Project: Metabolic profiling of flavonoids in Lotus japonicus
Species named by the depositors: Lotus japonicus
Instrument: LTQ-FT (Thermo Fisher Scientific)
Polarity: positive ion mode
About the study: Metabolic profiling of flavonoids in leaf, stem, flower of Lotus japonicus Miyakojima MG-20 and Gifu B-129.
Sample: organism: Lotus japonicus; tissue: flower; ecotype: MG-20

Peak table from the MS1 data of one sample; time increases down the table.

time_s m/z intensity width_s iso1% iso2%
1078 550.2126 3.0e4 7 54 -
1078 307.1877 2.6e4 8 - -
1078 423.6479 2.5e4 7 42 -
1078 272.6177 2.4e4 7 - -
1079 542.2261 9.7e4 8 45 -
1079 262.1296 8.0e4 9 13 -
1079 411.6646 7.1e4 8 26 -
1079 554.2095 3.1e4 7 67 -
1079 370.0491 2.6e4 12 - -
1080 561.2087 3.8e4 8 - -
1080 485.1766 2.6e4 11 - -
1082 462.1926 4.9e4 8 18 -
1082 250.2104 4.1e4 14 - -
1083 311.0749 4.8e4 5 - -
1084 289.0929 4.9e4 4 - -
1084 272.1924 3.9e4 12 - -
1086 282.0958 2.9e4 3 - -
1088 572.1982 4.7e4 10 27 -
1088 277.1407 4.4e4 5 - -
1091 367.1513 8.7e4 5 18 -
1091 414.2804 8.6e4 4 31 -
1091 630.2052 6.2e4 17 25 -
1091 543.2198 4.4e4 9 26 -
1091 587.2494 3.5e4 8 - -
1092 570.1838 1.3e5 10 22 -
1092 367.1522 7.9e4 9 20 -
1092 360.1981 4.4e4 5 - -
1092 327.0495 2.8e4 10 - -
1093 497.1799 2.7e4 11 - -
1093 372.2347 2.5e4 5 - -
1094 620.7367 5.9e4 9 62 -
1094 328.2135 5.8e4 24 - -
1094 316.1771 4.4e4 18 22 -
1094 298.0702 2.8e4 6 - -
1095 331.1669 9.8e4 14 18 -
1095 491.1821 6.4e4 10 43 -
1095 656.2635 3.3e4 7 59 -
1095 573.7227 2.7e4 7 65 -
1096 575.2491 7.0e4 12 27 -
1096 558.1618 3.0e4 9 26 50
